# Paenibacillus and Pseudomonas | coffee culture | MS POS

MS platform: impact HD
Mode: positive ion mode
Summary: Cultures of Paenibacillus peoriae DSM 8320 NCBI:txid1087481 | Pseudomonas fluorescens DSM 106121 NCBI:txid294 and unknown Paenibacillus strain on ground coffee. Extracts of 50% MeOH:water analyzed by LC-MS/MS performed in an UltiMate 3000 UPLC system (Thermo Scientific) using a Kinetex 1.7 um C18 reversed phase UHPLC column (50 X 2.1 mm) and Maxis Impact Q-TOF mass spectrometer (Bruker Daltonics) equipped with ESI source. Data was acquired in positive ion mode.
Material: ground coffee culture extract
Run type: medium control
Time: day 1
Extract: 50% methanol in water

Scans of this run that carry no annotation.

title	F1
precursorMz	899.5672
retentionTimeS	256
897.452 = 10.2
896.457 = 12.0
652.334 = 10.0
581.300 = 8.8
580.406 = 23.2
468.318 = 27.7
468.219 = 11.9
467.317 = 92.6
433.240 = 8.7
397.167 = 7.9
355.228 = 24.5
354.225 = 100.0
326.229 = 12.2
321.151 = 11.2
320.147 = 38.3
241.134 = 9.6
216.075 = 17.3
86.048 = 12.8
//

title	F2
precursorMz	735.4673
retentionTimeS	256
735.471 = 100.0
733.448 = 75.9
733.350 = 26.6
732.360 = 10.7
732.282 = 8.9
623.383 = 6.5
622.380 = 13.3
620.361 = 16.0
359.149 = 8.2
245.100 = 8.9
233.107 = 6.2
229.131 = 24.6
228.145 = 16.7
211.116 = 7.0
183.119 = 13.5
136.040 = 6.6
120.040 = 13.4
86.047 = 14.5
//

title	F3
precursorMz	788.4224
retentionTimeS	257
788.424 = 100.0
786.470 = 10.8
786.398 = 25.3
786.287 = 11.5
785.387 = 24.5
785.315 = 13.1
718.383 = 8.2
717.399 = 9.1
600.173 = 6.9
493.185 = 7.2
341.229 = 6.7
229.124 = 9.4
228.146 = 13.7
195.059 = 15.5
183.119 = 7.5
159.056 = 9.3
120.041 = 11.1
86.048 = 26.6
//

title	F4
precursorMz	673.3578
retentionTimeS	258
673.359 = 100.0
671.343 = 4.3
671.263 = 4.4
670.325 = 9.9
541.298 = 1.9
372.155 = 2.3
371.155 = 14.1
329.136 = 2.1
317.138 = 1.9
303.162 = 1.9
295.144 = 2.9
269.074 = 1.9
195.059 = 8.2
154.050 = 2.6
120.038 = 4.6
86.048 = 4.2
80.984 = 2.6
70.013 = 2.4
//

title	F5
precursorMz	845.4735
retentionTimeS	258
845.484 = 77.6
843.491 = 5.7
843.387 = 4.3
842.389 = 6.2
432.162 = 3.0
412.242 = 3.3
320.143 = 3.9
245.165 = 3.5
227.149 = 3.2
211.118 = 4.2
196.063 = 8.8
195.059 = 100.0
184.045 = 3.1
136.037 = 5.6
86.048 = 6.8
//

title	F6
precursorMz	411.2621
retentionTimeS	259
411.264 = 100.0
409.244 = 11.2
409.210 = 9.5
409.180 = 8.0
394.151 = 7.5
351.171 = 13.0
350.137 = 6.8
346.100 = 6.8
232.074 = 6.5
228.072 = 6.0
195.059 = 15.7
191.052 = 6.8
177.023 = 6.8
165.022 = 7.8
150.051 = 6.4
145.065 = 6.6
120.041 = 11.5
80.983 = 7.5
//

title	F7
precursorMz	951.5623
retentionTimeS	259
951.563 = 100.0
949.991 = 5.7
949.584 = 27.9
949.466 = 8.5
948.592 = 14.3
948.470 = 6.5
947.588 = 10.7
947.531 = 8.6
619.391 = 7.3
520.316 = 7.3
406.260 = 8.4
377.177 = 5.7
245.164 = 8.8
245.096 = 6.5
195.061 = 8.5
191.039 = 7.2
120.039 = 8.6
86.048 = 9.7
//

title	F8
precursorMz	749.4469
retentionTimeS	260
749.447 = 100.0
731.432 = 0.7
706.416 = 0.8
705.419 = 1.8
638.371 = 1.0
637.364 = 4.1
636.358 = 11.9
618.348 = 1.3
592.335 = 0.7
591.352 = 0.7
590.350 = 1.6
523.271 = 1.8
437.265 = 0.5
235.118 = 0.8
86.049 = 0.6
//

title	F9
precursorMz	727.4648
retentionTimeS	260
596.362 = 5.9
484.279 = 19.1
483.276 = 76.6
413.237 = 22.2
412.235 = 100.0
395.226 = 13.0
394.224 = 63.0
384.240 = 13.1
366.228 = 5.3
314.164 = 7.2
313.160 = 42.4
295.148 = 18.4
245.164 = 8.7
185.098 = 9.8
171.080 = 4.3
157.098 = 8.5
86.047 = 4.0
72.029 = 8.8
//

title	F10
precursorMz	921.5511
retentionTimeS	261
921.552 = 100.0
774.486 = 5.7
679.403 = 3.4
606.458 = 4.2
596.357 = 2.5
493.373 = 5.6
491.282 = 3.5
483.276 = 6.1
468.320 = 2.6
412.232 = 4.6
394.220 = 3.6
380.280 = 3.2
320.144 = 3.5
313.162 = 3.2
309.164 = 3.2
267.186 = 23.2
223.191 = 3.4
211.190 = 9.3
//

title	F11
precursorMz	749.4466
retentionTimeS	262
749.447 = 100.0
731.434 = 1.1
706.420 = 0.6
705.420 = 2.1
638.366 = 1.4
637.362 = 6.3
636.359 = 14.7
618.345 = 1.0
592.338 = 0.7
591.351 = 0.8
590.353 = 2.5
538.313 = 0.8
523.271 = 2.1
505.259 = 0.5
484.281 = 0.5
437.265 = 0.7
395.230 = 0.5
235.120 = 0.7
//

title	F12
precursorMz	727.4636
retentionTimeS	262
596.365 = 8.1
484.278 = 20.3
483.276 = 73.9
413.239 = 24.4
412.235 = 100.0
395.228 = 16.9
394.224 = 61.8
384.237 = 11.2
366.227 = 8.3
314.162 = 8.5
313.160 = 52.1
295.147 = 24.6
245.163 = 11.6
185.098 = 13.6
171.079 = 5.4
157.100 = 7.5
86.048 = 6.4
72.028 = 10.4
//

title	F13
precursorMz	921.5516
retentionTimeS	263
921.549 = 100.0
792.491 = 13.2
680.411 = 15.6
679.407 = 68.9
609.372 = 12.6
608.364 = 28.2
591.356 = 26.0
590.354 = 71.5
510.297 = 20.4
509.296 = 41.6
492.284 = 25.5
491.282 = 54.1
409.244 = 12.1
408.240 = 43.4
309.163 = 45.4
281.165 = 16.5
272.141 = 15.1
195.060 = 14.9
//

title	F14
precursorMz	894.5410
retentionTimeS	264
894.541 = 100.0
892.516 = 1.8
892.446 = 1.6
891.494 = 1.1
891.454 = 1.0
748.463 = 1.6
747.468 = 6.1
576.344 = 1.2
483.277 = 0.8
467.313 = 1.2
441.308 = 0.7
354.226 = 0.8
328.215 = 1.1
327.213 = 1.6
320.144 = 1.2
211.116 = 0.9
195.059 = 1.2
86.048 = 1.1
//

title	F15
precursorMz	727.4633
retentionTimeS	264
596.364 = 7.8
484.277 = 20.2
483.276 = 83.5
416.209 = 11.9
413.237 = 26.2
412.235 = 100.0
398.231 = 14.6
395.227 = 11.4
394.223 = 64.1
384.239 = 12.2
313.160 = 51.1
295.147 = 24.3
245.163 = 11.3
185.097 = 13.4
157.099 = 11.1
136.037 = 7.8
86.048 = 8.3
72.028 = 9.3
//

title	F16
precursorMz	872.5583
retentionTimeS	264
554.394 = 10.1
553.394 = 20.5
442.309 = 3.8
441.306 = 23.9
440.304 = 87.9
433.236 = 8.9
412.310 = 4.3
328.216 = 23.6
327.213 = 100.0
321.148 = 7.9
320.145 = 55.1
319.160 = 4.8
227.149 = 3.0
214.117 = 6.9
199.154 = 3.1
155.046 = 7.1
86.048 = 11.0
//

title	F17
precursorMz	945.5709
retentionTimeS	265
945.574 = 100.0
943.534 = 1.1
943.462 = 1.3
943.401 = 0.7
942.479 = 1.0
833.499 = 1.8
832.489 = 3.3
786.462 = 0.9
680.417 = 0.7
591.362 = 0.8
590.352 = 0.9
440.306 = 0.8
398.231 = 0.8
327.213 = 0.7
320.149 = 0.8
245.160 = 0.7
195.059 = 1.4
86.048 = 1.3
//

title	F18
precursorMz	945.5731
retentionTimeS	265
945.573 = 100.0
943.571 = 0.8
943.532 = 0.8
943.469 = 0.9
942.428 = 0.8
901.549 = 0.7
833.491 = 1.2
832.482 = 3.5
680.402 = 0.7
592.361 = 0.7
591.359 = 1.2
310.163 = 0.7
309.161 = 0.9
211.120 = 0.7
196.063 = 0.7
163.003 = 0.7
120.041 = 0.8
86.046 = 1.3
//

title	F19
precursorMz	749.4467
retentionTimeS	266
749.446 = 100.0
747.454 = 3.6
747.367 = 1.4
746.454 = 9.5
746.329 = 1.3
745.449 = 1.8
705.418 = 1.9
637.361 = 4.7
636.358 = 17.2
592.328 = 1.3
590.349 = 1.7
524.269 = 1.6
523.269 = 2.1
413.237 = 1.1
320.140 = 1.1
229.130 = 1.9
195.057 = 3.0
177.021 = 1.1
//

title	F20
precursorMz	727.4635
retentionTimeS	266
484.278 = 21.3
483.277 = 73.1
439.294 = 11.7
416.208 = 15.0
413.240 = 27.2
412.233 = 100.0
395.222 = 12.9
394.224 = 57.8
384.241 = 12.0
325.197 = 11.2
313.159 = 54.1
295.147 = 24.7
245.164 = 11.6
173.059 = 12.1
157.098 = 14.5
136.036 = 10.6
86.048 = 22.0
72.028 = 18.0
//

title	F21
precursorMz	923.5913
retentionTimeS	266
921.547 = 13.1
792.491 = 12.5
681.410 = 8.0
680.409 = 26.4
679.404 = 75.0
609.370 = 10.4
608.366 = 28.6
591.354 = 27.7
590.354 = 100.0
510.295 = 12.2
509.292 = 47.9
492.283 = 23.7
491.281 = 77.8
409.244 = 11.5
408.240 = 50.3
309.164 = 47.3
281.164 = 14.4
196.067 = 16.2
//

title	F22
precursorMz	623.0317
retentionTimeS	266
623.030 = 100.0
558.013 = 28.1
541.003 = 8.7
540.002 = 83.2
478.984 = 4.7
477.984 = 30.9
475.988 = 11.7
455.981 = 11.3
415.961 = 8.7
413.968 = 10.4
393.958 = 15.4
351.946 = 5.8
331.937 = 7.4
289.923 = 4.4
195.058 = 4.1
//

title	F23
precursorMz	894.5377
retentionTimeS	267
894.540 = 100.0
892.527 = 2.3
749.460 = 0.8
748.469 = 2.3
747.470 = 4.8
501.271 = 0.7
451.264 = 0.8
441.310 = 0.9
440.303 = 1.8
354.223 = 0.9
328.214 = 1.1
327.212 = 1.2
320.143 = 1.3
216.075 = 1.0
199.152 = 1.0
195.061 = 1.8
136.037 = 0.8
120.039 = 1.1
//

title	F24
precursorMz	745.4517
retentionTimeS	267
745.452 = 100.0
743.424 = 0.5
689.435 = 1.0
688.427 = 1.7
636.356 = 1.3
546.368 = 0.8
545.363 = 1.7
534.322 = 0.9
483.277 = 0.7
421.234 = 1.0
412.238 = 0.5
394.222 = 1.0
308.139 = 0.6
195.058 = 1.2
//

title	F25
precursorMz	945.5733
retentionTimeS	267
945.574 = 100.0
943.533 = 0.9
942.489 = 0.7
927.580 = 0.6
833.488 = 1.4
832.488 = 3.3
786.475 = 0.7
704.439 = 0.6
680.405 = 0.9
633.393 = 0.6
591.358 = 0.9
534.329 = 0.7
451.281 = 0.7
409.244 = 0.6
393.237 = 1.5
211.120 = 0.9
195.061 = 0.7
120.039 = 0.6
//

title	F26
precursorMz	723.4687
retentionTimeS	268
552.381 = 3.2
551.376 = 10.8
483.272 = 3.4
439.292 = 18.8
438.289 = 67.0
412.237 = 7.0
410.289 = 3.4
394.222 = 5.7
326.201 = 17.7
325.197 = 100.0
313.156 = 4.0
297.200 = 14.0
286.155 = 7.0
174.064 = 3.2
173.060 = 49.4
87.051 = 5.4
86.048 = 41.5
//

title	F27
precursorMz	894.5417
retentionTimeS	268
894.541 = 100.0
892.516 = 2.4
892.419 = 0.8
748.471 = 2.7
747.468 = 4.1
578.428 = 0.8
483.273 = 1.5
466.342 = 0.7
465.340 = 1.3
440.304 = 1.6
412.235 = 1.2
352.246 = 1.6
327.213 = 1.2
321.147 = 0.7
320.144 = 1.6
239.148 = 0.9
136.038 = 0.7
86.048 = 1.1
//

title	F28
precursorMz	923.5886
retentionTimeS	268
792.493 = 12.6
680.407 = 29.0
679.405 = 80.4
609.369 = 13.7
608.365 = 31.9
591.357 = 33.0
590.355 = 100.0
510.293 = 14.4
509.294 = 50.0
492.285 = 26.3
491.281 = 83.3
409.243 = 12.8
408.239 = 66.4
380.243 = 10.3
310.167 = 12.8
309.163 = 56.6
281.166 = 18.0
272.140 = 11.4
//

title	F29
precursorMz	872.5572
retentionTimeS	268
554.398 = 8.6
553.395 = 27.5
442.307 = 4.0
441.307 = 23.7
440.304 = 95.4
433.239 = 6.7
412.309 = 3.1
328.215 = 18.2
327.213 = 100.0
321.146 = 7.1
320.146 = 52.1
227.153 = 3.3
214.117 = 4.6
155.047 = 5.8
86.048 = 10.7
//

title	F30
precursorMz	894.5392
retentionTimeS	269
894.541 = 100.0
892.520 = 1.8
749.478 = 0.6
748.468 = 2.2
747.469 = 5.6
578.427 = 0.7
483.279 = 0.8
465.337 = 2.6
441.306 = 0.8
440.303 = 1.2
352.248 = 1.5
328.215 = 1.0
327.212 = 1.0
320.144 = 1.3
239.151 = 0.9
195.059 = 0.7
136.038 = 1.0
120.039 = 0.6
//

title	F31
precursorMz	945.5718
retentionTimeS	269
945.574 = 100.0
943.551 = 0.7
943.460 = 0.7
943.396 = 0.7
901.539 = 0.6
833.486 = 1.9
832.486 = 3.7
814.477 = 0.8
680.402 = 1.0
592.360 = 0.7
491.275 = 0.7
440.305 = 0.7
393.241 = 1.0
391.189 = 0.7
327.215 = 0.9
320.142 = 0.7
211.121 = 0.9
195.055 = 0.7
//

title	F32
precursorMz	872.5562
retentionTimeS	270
554.399 = 6.4
553.393 = 18.0
442.312 = 3.5
441.309 = 17.8
440.304 = 74.5
433.235 = 8.1
328.216 = 17.2
327.213 = 100.0
321.149 = 6.2
320.144 = 42.1
299.219 = 3.1
227.151 = 3.4
214.117 = 6.5
155.047 = 7.7
86.048 = 13.2
//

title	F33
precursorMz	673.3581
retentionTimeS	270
673.359 = 100.0
671.385 = 2.0
671.340 = 1.9
670.380 = 1.6
670.316 = 1.0
571.315 = 1.2
431.221 = 1.5
372.159 = 1.2
371.155 = 4.8
337.217 = 1.8
284.124 = 1.0
269.073 = 1.4
263.120 = 1.3
195.058 = 3.4
152.072 = 1.0
147.081 = 0.8
120.040 = 0.9
86.048 = 1.1
//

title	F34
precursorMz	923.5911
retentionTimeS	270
792.495 = 14.4
680.407 = 24.1
679.404 = 78.9
609.369 = 13.4
608.364 = 38.1
591.357 = 32.8
590.354 = 100.0
510.299 = 11.6
509.293 = 55.9
492.283 = 23.3
491.280 = 88.2
409.243 = 15.1
408.239 = 57.7
380.244 = 13.9
310.167 = 16.8
309.163 = 60.1
281.167 = 16.0
196.067 = 16.0
//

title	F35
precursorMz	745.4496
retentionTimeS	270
745.453 = 100.0
743.419 = 2.9
743.333 = 2.7
742.410 = 1.9
688.426 = 2.3
636.358 = 4.2
483.273 = 2.0
461.306 = 4.6
437.186 = 21.0
434.198 = 1.7
421.232 = 1.8
415.206 = 2.4
348.215 = 6.8
338.224 = 2.1
337.220 = 5.3
235.120 = 10.2
195.058 = 7.6
173.060 = 3.8
//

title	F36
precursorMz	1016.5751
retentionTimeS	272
1016.577 = 100.0
1014.582 = 1.1
945.535 = 1.2
776.468 = 1.0
687.407 = 1.4
679.406 = 1.2
591.363 = 0.8
590.362 = 1.5
588.344 = 1.3
584.343 = 1.0
583.350 = 0.8
505.295 = 0.9
491.284 = 1.7
484.283 = 1.4
483.274 = 2.2
412.234 = 0.8
406.226 = 1.0
404.204 = 0.9
//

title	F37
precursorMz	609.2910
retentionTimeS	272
607.316 = 6.3
607.215 = 3.8
415.202 = 6.1
376.214 = 8.2
371.196 = 5.5
348.216 = 12.2
337.220 = 15.8
227.090 = 4.3
196.062 = 12.7
195.058 = 100.0
138.028 = 4.8
136.044 = 3.8
135.041 = 27.5
133.025 = 3.7
129.015 = 5.5
120.045 = 11.1
119.044 = 51.1
107.042 = 4.6
//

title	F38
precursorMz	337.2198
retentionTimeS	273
337.219 = 100.0
335.130 = 13.3
305.091 = 5.3
292.969 = 6.8
265.098 = 5.7
254.056 = 6.2
253.091 = 4.8
240.073 = 5.5
224.080 = 8.0
213.079 = 8.7
211.060 = 7.2
202.057 = 5.1
195.062 = 14.3
187.050 = 4.8
161.057 = 6.0
157.064 = 5.3
151.038 = 8.5
80.983 = 8.8
//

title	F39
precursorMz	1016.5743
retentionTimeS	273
1016.576 = 100.0
1014.608 = 2.0
1013.516 = 1.8
1013.470 = 1.3
946.554 = 1.2
945.538 = 1.7
776.453 = 1.2
687.417 = 1.7
679.402 = 2.0
597.367 = 1.1
590.353 = 1.8
492.291 = 1.0
491.280 = 2.1
484.281 = 2.0
483.279 = 2.0
412.232 = 1.2
320.141 = 1.1
120.040 = 1.0
//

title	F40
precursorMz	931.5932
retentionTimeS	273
931.595 = 100.0
929.576 = 4.6
928.562 = 0.9
927.559 = 0.9
887.570 = 1.0
819.510 = 0.8
818.500 = 2.3
666.421 = 0.7
577.375 = 1.2
505.328 = 0.8
478.306 = 1.0
377.171 = 1.1
338.158 = 0.7
325.199 = 0.8
320.144 = 1.4
295.182 = 0.7
195.060 = 0.9
86.049 = 0.9
//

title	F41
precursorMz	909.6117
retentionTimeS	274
778.512 = 16.9
666.427 = 30.7
665.425 = 65.5
594.386 = 36.1
577.379 = 27.8
576.375 = 100.0
496.314 = 14.8
495.313 = 53.1
478.304 = 27.4
477.301 = 80.5
424.309 = 14.1
395.261 = 22.4
394.259 = 72.2
377.167 = 13.7
311.218 = 19.3
296.187 = 19.0
295.183 = 76.0
182.087 = 45.1
//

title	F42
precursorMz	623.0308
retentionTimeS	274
623.031 = 100.0
558.014 = 22.1
541.006 = 8.2
540.003 = 76.4
478.983 = 5.2
477.983 = 24.2
475.987 = 16.2
455.980 = 11.1
415.963 = 13.7
413.968 = 8.7
393.961 = 18.1
373.953 = 5.1
351.947 = 5.5
337.222 = 5.5
331.942 = 7.9
289.927 = 4.3
195.060 = 6.8
//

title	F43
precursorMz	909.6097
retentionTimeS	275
778.511 = 16.0
666.429 = 33.7
665.426 = 88.1
595.391 = 14.6
594.385 = 39.0
577.377 = 34.8
576.375 = 100.0
496.317 = 16.1
495.313 = 63.7
478.305 = 24.0
477.301 = 89.6
424.307 = 12.3
395.263 = 18.3
394.259 = 70.5
366.262 = 14.7
311.217 = 16.6
295.184 = 80.1
182.087 = 56.0
//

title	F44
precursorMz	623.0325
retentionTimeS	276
623.033 = 100.0
558.014 = 27.0
541.004 = 10.0
540.003 = 77.2
477.983 = 27.2
475.986 = 15.2
455.980 = 12.0
415.965 = 8.5
413.967 = 8.7
411.971 = 3.8
393.958 = 16.4
353.942 = 4.1
351.947 = 4.3
331.935 = 5.7
289.922 = 4.4
195.061 = 5.1
//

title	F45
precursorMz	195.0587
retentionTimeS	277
195.059 = 28.4
139.031 = 5.3
138.028 = 100.0
123.002 = 12.6
110.028 = 23.0
108.996 = 3.8
83.011 = 4.9
//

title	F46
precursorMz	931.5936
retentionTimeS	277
931.595 = 100.0
929.573 = 1.1
928.575 = 0.8
819.514 = 1.0
818.505 = 2.5
552.381 = 1.2
551.376 = 1.1
440.300 = 0.8
439.292 = 2.7
438.287 = 4.3
378.174 = 2.8
377.171 = 7.0
326.200 = 1.6
325.197 = 3.1
302.132 = 0.6
223.084 = 0.7
155.047 = 1.2
86.048 = 1.6
//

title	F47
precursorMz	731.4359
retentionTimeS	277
731.435 = 100.0
728.404 = 0.7
620.353 = 1.6
619.352 = 6.8
618.347 = 19.1
600.340 = 1.0
573.341 = 0.9
572.343 = 2.4
520.307 = 1.1
506.268 = 0.7
505.258 = 3.9
459.255 = 0.7
437.267 = 1.7
407.213 = 0.8
394.220 = 0.7
337.220 = 0.7
324.177 = 0.7
195.059 = 1.3
//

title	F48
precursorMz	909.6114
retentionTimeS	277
778.514 = 17.6
666.427 = 30.1
665.426 = 81.3
595.390 = 12.4
594.387 = 34.3
577.377 = 33.3
576.375 = 100.0
496.316 = 16.3
495.312 = 52.3
478.306 = 21.7
477.301 = 84.9
395.263 = 14.6
394.260 = 77.4
371.218 = 8.6
366.262 = 11.4
296.187 = 15.6
295.183 = 86.7
182.087 = 51.9
//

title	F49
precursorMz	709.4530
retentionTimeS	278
706.342 = 4.7
578.350 = 6.5
466.267 = 11.0
465.265 = 41.6
395.227 = 24.9
394.223 = 100.0
366.226 = 5.8
296.149 = 12.6
295.147 = 74.5
254.126 = 4.8
245.162 = 8.0
195.059 = 12.4
185.097 = 9.6
183.083 = 7.1
157.098 = 9.7
143.079 = 4.1
86.047 = 6.8
72.028 = 14.5
//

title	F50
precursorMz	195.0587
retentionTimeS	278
195.059 = 29.0
139.031 = 5.9
138.028 = 100.0
123.002 = 13.1
110.028 = 22.1
108.996 = 4.2
83.011 = 6.6
//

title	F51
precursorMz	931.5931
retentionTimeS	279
931.594 = 100.0
928.562 = 1.3
818.506 = 2.5
552.382 = 1.9
551.376 = 1.0
490.260 = 1.1
439.290 = 3.9
438.288 = 7.2
379.176 = 1.1
378.172 = 5.9
377.170 = 12.5
326.198 = 2.4
325.196 = 7.2
302.132 = 1.6
297.199 = 1.0
223.083 = 1.0
155.046 = 1.7
86.048 = 2.3
//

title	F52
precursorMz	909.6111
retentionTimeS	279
778.515 = 14.3
666.427 = 24.2
665.426 = 84.5
595.388 = 14.5
594.384 = 35.1
577.376 = 31.2
576.374 = 100.0
496.314 = 13.6
495.312 = 52.0
478.304 = 24.3
477.301 = 78.7
395.263 = 17.0
394.259 = 74.1
371.217 = 10.8
296.186 = 14.3
295.183 = 86.3
182.087 = 53.5
154.086 = 12.8
//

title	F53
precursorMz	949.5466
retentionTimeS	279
949.547 = 100.0
947.560 = 2.3
946.551 = 0.7
909.548 = 1.6
904.545 = 0.9
903.529 = 1.3
632.446 = 0.8
630.427 = 0.8
520.347 = 0.8
519.352 = 2.9
516.353 = 1.5
424.304 = 0.8
407.269 = 0.8
406.258 = 1.9
403.260 = 1.3
399.157 = 0.9
320.146 = 2.1
293.169 = 1.0
//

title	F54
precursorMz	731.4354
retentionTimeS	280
731.437 = 100.0
729.467 = 3.0
729.393 = 1.8
729.336 = 2.0
728.461 = 1.5
728.400 = 3.4
690.416 = 1.3
620.355 = 1.3
619.347 = 6.0
618.345 = 15.5
572.337 = 2.3
520.305 = 2.1
505.261 = 3.4
488.283 = 1.4
195.059 = 3.0
157.104 = 1.4
136.037 = 1.6
80.983 = 1.3
//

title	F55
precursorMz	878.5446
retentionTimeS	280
878.546 = 100.0
876.529 = 1.6
876.412 = 0.6
875.478 = 0.6
875.422 = 0.5
732.474 = 1.9
731.474 = 6.0
438.292 = 0.9
425.311 = 0.9
424.301 = 0.8
320.147 = 0.9
312.215 = 0.6
311.217 = 0.9
295.185 = 0.6
195.063 = 0.6
136.035 = 0.5
120.040 = 0.6
86.048 = 1.3
//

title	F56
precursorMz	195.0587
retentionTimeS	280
195.059 = 29.1
139.031 = 6.5
138.028 = 100.0
123.002 = 13.2
110.028 = 22.0
108.996 = 3.7
83.011 = 6.0
//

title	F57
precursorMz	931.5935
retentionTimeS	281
931.594 = 100.0
929.564 = 1.6
928.568 = 3.9
927.563 = 2.9
819.511 = 1.1
818.506 = 2.9
552.380 = 1.2
551.378 = 1.1
439.292 = 3.2
438.289 = 5.5
378.173 = 4.4
377.171 = 8.6
326.201 = 2.8
325.197 = 5.4
302.131 = 1.1
297.199 = 1.0
155.045 = 1.3
86.047 = 2.4
//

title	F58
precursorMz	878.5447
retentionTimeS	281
878.546 = 100.0
876.538 = 1.6
876.427 = 0.6
732.467 = 2.3
731.474 = 6.9
425.314 = 0.8
424.307 = 0.6
321.145 = 0.6
320.141 = 1.0
311.214 = 0.6
229.129 = 0.6
120.042 = 0.5
//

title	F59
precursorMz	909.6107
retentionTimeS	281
778.510 = 19.0
666.430 = 30.0
665.427 = 84.0
595.387 = 11.4
594.387 = 39.0
577.374 = 28.9
576.374 = 100.0
496.319 = 15.5
495.311 = 50.2
478.305 = 26.5
477.302 = 88.6
395.265 = 19.5
394.259 = 81.1
366.263 = 19.5
309.166 = 10.9
296.186 = 11.5
295.184 = 99.4
182.087 = 58.3
//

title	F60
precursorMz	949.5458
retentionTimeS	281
949.548 = 100.0
947.567 = 5.7
945.588 = 1.9
909.546 = 3.4
903.528 = 2.4
519.350 = 3.3
516.348 = 2.1
461.304 = 3.9
439.289 = 2.4
438.287 = 3.3
406.257 = 2.1
403.261 = 1.9
377.169 = 7.8
348.212 = 2.9
320.144 = 7.3
311.222 = 2.2
235.116 = 2.1
195.061 = 2.7
//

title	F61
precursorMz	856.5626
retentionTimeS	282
538.404 = 7.4
537.398 = 19.3
433.236 = 5.5
426.314 = 3.8
425.310 = 16.2
424.308 = 81.9
396.310 = 3.6
321.147 = 9.9
320.144 = 44.0
319.161 = 5.1
313.225 = 3.5
312.220 = 16.4
311.216 = 100.0
227.152 = 7.1
198.122 = 9.1
195.058 = 3.5
155.047 = 8.4
86.048 = 11.6
//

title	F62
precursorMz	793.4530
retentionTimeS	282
793.453 = 100.0
791.474 = 4.9
791.381 = 0.9
648.382 = 1.7
647.384 = 4.7
646.378 = 15.1
568.308 = 1.0
548.341 = 1.2
378.228 = 0.9
360.220 = 1.0
342.130 = 1.8
337.258 = 6.8
321.146 = 1.1
320.143 = 2.1
275.156 = 0.8
196.067 = 1.0
195.060 = 1.3
182.087 = 0.9
//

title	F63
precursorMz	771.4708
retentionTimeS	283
452.307 = 5.5
434.242 = 3.1
433.235 = 4.7
340.217 = 3.5
339.213 = 22.2
325.198 = 3.5
321.149 = 24.3
320.145 = 100.0
313.256 = 3.0
223.081 = 6.0
195.057 = 3.7
155.047 = 24.4
86.048 = 22.0
70.012 = 6.6
//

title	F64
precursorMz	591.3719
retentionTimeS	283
591.373 = 100.0
480.286 = 3.9
479.286 = 14.5
478.283 = 56.3
460.273 = 1.8
432.276 = 3.7
366.194 = 3.8
365.192 = 20.3
346.197 = 1.9
319.185 = 2.7
313.260 = 1.9
282.999 = 2.1
267.146 = 2.3
252.099 = 3.0
195.059 = 6.3
//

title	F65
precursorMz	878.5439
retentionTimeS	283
878.546 = 100.0
876.495 = 12.7
875.505 = 2.0
875.456 = 1.9
875.376 = 2.0
732.481 = 2.2
731.470 = 7.7
465.259 = 2.1
439.292 = 2.2
438.289 = 2.9
325.194 = 1.8
320.143 = 3.6
229.128 = 1.7
227.152 = 1.7
195.057 = 4.4
155.047 = 1.8
120.040 = 3.2
86.047 = 2.0
//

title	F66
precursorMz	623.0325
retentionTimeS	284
623.032 = 100.0
558.013 = 25.4
541.004 = 12.2
540.003 = 81.1
477.982 = 30.6
475.988 = 19.9
457.978 = 5.0
455.980 = 15.6
415.964 = 10.8
413.967 = 10.7
395.956 = 3.9
393.957 = 11.3
353.940 = 6.5
351.944 = 5.6
331.936 = 9.7
289.924 = 5.0
195.059 = 5.4
//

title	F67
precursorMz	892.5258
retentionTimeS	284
892.525 = 100.0
747.459 = 0.8
746.451 = 2.2
745.453 = 6.5
439.292 = 0.6
438.289 = 0.8
325.197 = 0.6
320.143 = 0.9
//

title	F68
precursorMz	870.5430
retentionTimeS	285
552.382 = 7.8
551.378 = 24.9
440.294 = 4.6
439.292 = 24.6
438.289 = 100.0
433.237 = 8.7
410.293 = 4.9
326.200 = 14.7
325.197 = 82.1
321.148 = 15.9
320.145 = 98.9
319.160 = 6.3
297.199 = 8.7
155.046 = 11.9
86.048 = 18.5
//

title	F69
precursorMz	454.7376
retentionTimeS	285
454.738 = 36.1
382.201 = 15.1
381.702 = 41.4
381.199 = 100.0
358.695 = 5.1
358.196 = 8.8
353.688 = 4.0
353.191 = 17.4
352.687 = 40.1
349.172 = 4.4
330.185 = 5.0
329.682 = 8.2
195.057 = 3.4
121.043 = 6.5
120.040 = 47.3
//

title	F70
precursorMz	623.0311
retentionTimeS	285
623.032 = 100.0
558.014 = 34.8
541.008 = 13.8
540.003 = 89.9
478.983 = 4.5
477.985 = 34.1
475.986 = 18.9
457.974 = 7.1
455.980 = 18.0
415.962 = 10.9
413.967 = 10.7
395.959 = 5.4
393.962 = 17.5
351.946 = 10.1
331.938 = 8.5
289.926 = 5.7
195.061 = 4.0
125.951 = 4.0
//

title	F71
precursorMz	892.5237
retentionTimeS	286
892.524 = 100.0
747.456 = 0.7
746.455 = 2.5
745.452 = 8.6
439.290 = 0.6
438.289 = 0.6
320.145 = 1.1
//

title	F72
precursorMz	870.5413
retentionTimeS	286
552.380 = 6.4
551.377 = 19.2
440.296 = 4.0
439.291 = 21.9
438.288 = 92.2
433.236 = 10.4
410.294 = 5.8
326.201 = 17.1
325.197 = 91.2
321.148 = 18.0
320.145 = 100.0
319.161 = 3.7
297.199 = 10.5
155.047 = 13.6
86.048 = 24.1
//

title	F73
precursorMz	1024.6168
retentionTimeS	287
1024.617 = 100.0
1022.653 = 0.8
1022.586 = 1.1
1021.592 = 0.9
914.503 = 0.6
912.539 = 1.4
911.531 = 2.0
759.450 = 0.7
670.405 = 0.9
571.332 = 0.7
542.322 = 0.5
475.202 = 0.6
438.287 = 1.2
389.225 = 0.6
325.195 = 0.8
320.148 = 1.0
275.118 = 0.7
184.045 = 0.5
//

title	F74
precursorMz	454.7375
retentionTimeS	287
454.739 = 28.3
453.185 = 4.4
439.211 = 4.4
382.207 = 5.3
381.701 = 34.7
381.197 = 100.0
374.218 = 5.4
373.212 = 14.5
358.199 = 12.7
353.188 = 15.7
352.688 = 34.2
332.176 = 5.5
329.680 = 9.4
290.152 = 4.6
195.057 = 5.7
160.040 = 5.8
120.039 = 52.1
95.997 = 8.0
//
